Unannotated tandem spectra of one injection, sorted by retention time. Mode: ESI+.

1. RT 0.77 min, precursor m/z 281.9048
mz,intensity
209.871,30
234.193,7
241.115,35
242.893,32
255.900,19
262.913,24
263.903,100
279.914,24

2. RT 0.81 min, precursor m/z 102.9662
mz,intensity
84.959,100
88.524,33
88.618,5
91.026,34
95.767,5
99.533,25

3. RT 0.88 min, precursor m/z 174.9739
mz,intensity
125.006,79
130.040,67
138.961,100
156.959,78

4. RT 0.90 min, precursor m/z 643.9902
mz,intensity
393.308,100
465.820,79
488.801,84
515.817,67
556.777,95
557.330,81
581.457,89
602.017,52
619.410,75

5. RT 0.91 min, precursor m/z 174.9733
mz,intensity
106.988,49
135.053,37
144.982,37
156.957,100
156.974,63
158.969,46
170.005,39

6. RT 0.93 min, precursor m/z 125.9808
mz,intensity
125.003,100
125.038,21
125.081,42
126.074,19

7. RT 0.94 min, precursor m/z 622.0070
mz,intensity
168.982,44
232.925,48
263.923,57
267.941,37
269.934,43
329.961,42
331.960,54
333.939,36
359.248,42
373.963,80
393.984,44
457.995,59
475.992,100
479.008,53
515.029,54
540.012,49
603.780,37
620.268,39

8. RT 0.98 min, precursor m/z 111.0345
mz,intensity
87.003,69
97.027,100
100.029,51

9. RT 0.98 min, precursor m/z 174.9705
mz,intensity
119.964,31
138.967,49
146.958,24
148.049,56
152.988,33
156.968,100
157.999,43
158.969,29

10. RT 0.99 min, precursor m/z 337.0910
mz,intensity
90.058,18
136.080,82
215.861,81
244.933,17
252.894,48
269.924,86
275.061,84
287.981,95
311.933,59
320.877,100

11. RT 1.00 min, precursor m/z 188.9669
mz,intensity
113.015,6
134.964,16
166.958,40
167.011,38
170.962,100
186.926,58

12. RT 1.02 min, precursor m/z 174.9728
mz,intensity
130.039,69
138.958,32
156.961,100
158.001,38
169.954,93
172.983,65

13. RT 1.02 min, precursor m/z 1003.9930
mz,intensity
356.852,2
413.456,2
494.174,7
565.952,5
567.366,2
730.733,6
735.962,5
850.709,5
855.612,6
893.954,8
902.993,4
922.011,3
943.915,10
943.995,100
944.079,8
944.996,28
945.990,14

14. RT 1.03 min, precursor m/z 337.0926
mz,intensity
106.021,19
204.016,100
254.896,55
278.241,79
281.995,97
291.132,68
291.963,90
299.908,58
300.996,56
306.381,92
320.924,54

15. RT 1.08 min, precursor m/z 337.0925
mz,intensity
256.877,100
259.904,66
270.913,13
273.069,59
290.939,56
308.911,45
314.947,64
325.918,62
335.142,43

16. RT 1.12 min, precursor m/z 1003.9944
mz,intensity
83.092,2
174.036,7
328.973,2
459.992,15
577.307,2
694.258,2
769.073,10
769.951,4
769.972,5
874.823,4
887.113,8
896.322,7
944.000,100
944.578,11
944.758,3
944.991,23
946.664,5

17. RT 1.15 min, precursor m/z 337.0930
mz,intensity
186.929,63
264.878,100
268.967,93
300.895,71
335.117,71
335.214,29
335.278,89

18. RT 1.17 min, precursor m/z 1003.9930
mz,intensity
360.025,3
705.976,3
725.735,9
779.666,6
790.997,8
874.635,12
903.290,16
912.527,10
927.549,7
943.989,100
944.074,15
944.990,38
945.987,6
962.625,5

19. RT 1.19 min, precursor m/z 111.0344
mz,intensity
81.521,25
88.025,46
89.509,26
90.525,34
92.941,26
98.510,53
99.531,100
100.030,25
107.513,29
108.534,31

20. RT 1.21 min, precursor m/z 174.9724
mz,intensity
124.999,100
130.037,33
138.970,54
156.959,37
165.182,14
172.865,9

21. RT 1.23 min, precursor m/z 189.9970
mz,intensity
85.027,24
134.934,11
143.997,15
162.008,100

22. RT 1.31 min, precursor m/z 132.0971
mz,intensity
97.991,20
109.040,28
113.965,27
114.053,24
132.101,100

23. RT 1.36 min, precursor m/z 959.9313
mz,intensity
89.014,16
357.953,58
555.724,61
807.764,69
811.779,64
826.398,16
864.315,59
864.589,50
871.588,35
916.643,43
949.964,21
952.662,24
957.986,100

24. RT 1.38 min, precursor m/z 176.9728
mz,intensity
139.948,47
157.963,100
159.959,30
167.044,64

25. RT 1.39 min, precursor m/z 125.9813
mz,intensity
99.000,69
105.002,64
106.991,100
110.975,56

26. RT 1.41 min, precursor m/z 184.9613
mz,intensity
95.085,47
102.968,4
114.961,50
120.983,27
124.040,25
143.992,33
151.111,24
151.986,35
155.069,27
159.967,46
160.968,25
162.004,100
162.028,40
162.078,7
166.989,44
172.975,41
180.987,20
181.126,41

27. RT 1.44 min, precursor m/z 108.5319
mz,intensity
87.015,27
90.947,13
94.442,25
98.511,100
98.590,3

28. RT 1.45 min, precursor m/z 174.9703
mz,intensity
106.990,63
124.998,35
156.969,100
158.965,25

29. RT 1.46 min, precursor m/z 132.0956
mz,intensity
113.964,84
114.968,100

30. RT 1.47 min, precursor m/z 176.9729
mz,intensity
106.988,15
114.880,9
124.998,37
150.047,55
158.002,100
158.961,48
159.961,38

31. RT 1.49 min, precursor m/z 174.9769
mz,intensity
114.090,100
130.037,79
132.035,59
143.982,96
156.051,66
156.964,60
156.982,39
159.971,34
163.087,14

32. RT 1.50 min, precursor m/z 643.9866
mz,intensity
229.106,95
452.213,16
501.114,100
503.303,72
545.718,80
562.728,35
578.244,43
604.739,41
609.774,30
622.107,31

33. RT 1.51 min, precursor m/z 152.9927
mz,intensity
92.019,45
107.949,65
118.944,56
125.002,73
133.980,62
134.985,100

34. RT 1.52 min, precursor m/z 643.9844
mz,intensity
335.030,20
353.310,17
366.874,56
397.293,49
446.728,17
472.902,50
507.938,93
532.241,17
534.912,50
544.817,65
554.815,73
570.845,66
598.802,100
606.744,29
614.745,38
625.965,33

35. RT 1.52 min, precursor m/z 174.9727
mz,intensity
128.017,61
130.040,100
138.968,75
156.123,17
156.963,67

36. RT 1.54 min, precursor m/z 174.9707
mz,intensity
114.088,83
124.999,56
138.963,35
139.960,18
148.021,50
156.966,100

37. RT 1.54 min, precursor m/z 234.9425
mz,intensity
218.934,100

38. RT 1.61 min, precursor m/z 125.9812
mz,intensity
97.008,66
106.993,70
110.021,9
110.040,12
115.056,11
118.006,100

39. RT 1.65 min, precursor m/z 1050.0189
mz,intensity
129.052,100
130.056,8
184.222,3
277.909,3
331.802,3
420.410,4
486.932,12
671.298,4
801.681,6
884.746,11
922.020,10
924.012,15
930.636,8
944.000,8
980.614,11
1005.954,11

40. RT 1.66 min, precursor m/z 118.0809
mz,intensity
99.949,100
113.310,29

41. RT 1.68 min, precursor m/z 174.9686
mz,intensity
128.947,36
138.963,55
143.979,47
155.981,50
156.973,60
158.001,100

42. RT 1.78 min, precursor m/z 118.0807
mz,intensity
106.502,100

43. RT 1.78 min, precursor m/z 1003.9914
mz,intensity
238.088,2
545.629,2
657.228,7
790.043,9
791.023,2
837.996,2
887.277,10
922.013,12
943.916,9
943.991,100
944.151,9
945.016,18
946.605,3
946.993,5
960.772,5

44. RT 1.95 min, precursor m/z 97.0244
mz,intensity
97.004,100
97.018,42

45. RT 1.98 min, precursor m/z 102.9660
mz,intensity
84.959,100
85.014,12
99.527,41

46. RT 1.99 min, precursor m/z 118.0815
mz,intensity
115.503,21
118.084,100

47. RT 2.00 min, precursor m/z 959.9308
mz,intensity
125.933,16
451.487,34
481.486,65
530.816,15
657.962,47
678.003,74
712.706,34
774.419,12
796.701,68
798.260,100
859.164,30
902.002,51
922.601,39
943.577,51
955.742,15

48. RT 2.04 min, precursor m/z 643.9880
mz,intensity
321.882,92
354.136,13
386.789,42
456.815,62
512.426,44
521.008,64
525.180,82
540.259,72
543.792,98
543.939,67
565.780,19
592.764,33
596.788,100
628.785,39

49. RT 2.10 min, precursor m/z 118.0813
mz,intensity
96.018,100

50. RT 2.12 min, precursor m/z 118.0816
mz,intensity
115.507,18
118.085,100

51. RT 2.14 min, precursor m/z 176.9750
mz,intensity
99.948,97
125.001,76
131.829,17
133.978,96
141.958,85
158.951,100
172.023,65

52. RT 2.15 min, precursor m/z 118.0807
mz,intensity
104.582,100

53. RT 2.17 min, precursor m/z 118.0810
mz,intensity
84.957,100
91.051,78

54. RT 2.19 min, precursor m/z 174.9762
mz,intensity
138.967,31
146.032,16
148.047,27
154.957,34
156.969,27
157.967,7
174.978,100

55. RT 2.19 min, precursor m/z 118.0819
mz,intensity
117.040,10
118.086,100

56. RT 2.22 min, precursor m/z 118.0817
mz,intensity
100.999,100

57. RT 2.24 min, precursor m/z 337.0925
mz,intensity
113.058,62
203.248,23
277.205,66
284.891,54
310.929,82
319.286,89
335.186,100
335.217,64

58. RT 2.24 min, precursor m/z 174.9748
mz,intensity
81.068,21
138.963,25
172.095,4
174.974,100

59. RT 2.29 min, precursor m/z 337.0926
mz,intensity
232.915,95
242.096,97
275.861,100
281.084,65
308.910,60
320.371,14
320.891,93
327.882,80
332.805,83

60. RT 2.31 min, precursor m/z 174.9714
mz,intensity
125.002,74
138.960,55
156.974,100

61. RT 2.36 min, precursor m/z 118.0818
mz,intensity
118.032,12
118.086,100
118.121,11

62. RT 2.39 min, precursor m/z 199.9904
mz,intensity
140.963,37
154.127,75
176.977,90
182.987,100

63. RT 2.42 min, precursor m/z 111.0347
mz,intensity
76.973,38
88.021,100
89.929,15
97.029,47
100.028,18

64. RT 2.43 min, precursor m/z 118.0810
mz,intensity
117.072,11
117.960,13
118.034,16
118.085,100

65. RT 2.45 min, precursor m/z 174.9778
mz,intensity
116.974,82
162.120,26
169.944,100

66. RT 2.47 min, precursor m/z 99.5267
mz,intensity
79.036,6
80.994,31
88.022,46
97.029,100

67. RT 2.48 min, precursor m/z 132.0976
mz,intensity
86.095,21
99.007,16
113.959,10
132.100,100

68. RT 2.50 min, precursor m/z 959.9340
mz,intensity
148.068,15
273.148,15
441.535,15
567.185,15
682.721,100
754.686,67
781.410,15
815.114,15
825.696,52
828.177,42
829.630,41
859.395,47
870.574,40
939.079,29
943.542,25
950.212,15
955.172,15
957.992,36

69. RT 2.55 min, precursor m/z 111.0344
mz,intensity
88.018,100
91.028,73
97.029,78
99.006,73

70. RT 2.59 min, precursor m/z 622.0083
mz,intensity
171.031,42
208.964,38
265.942,46
267.944,56
290.925,44
375.960,37
379.032,42
390.347,37
392.358,43
413.975,38
414.957,42
456.005,49
458.863,39
477.804,47
477.993,100
489.787,36
540.008,81
581.947,37

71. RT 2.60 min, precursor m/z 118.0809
mz,intensity
83.011,100
99.984,82

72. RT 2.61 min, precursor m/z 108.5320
mz,intensity
90.014,18
90.951,15
98.510,100
99.529,22

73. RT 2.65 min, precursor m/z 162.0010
mz,intensity
101.055,57
125.988,64
143.998,100
149.979,41

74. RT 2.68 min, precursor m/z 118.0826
mz,intensity
93.408,100

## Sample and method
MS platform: maXis
Run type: blank
Method: C18 reverse phase, ESI positive, maXis
Project: Shiseido skin samples
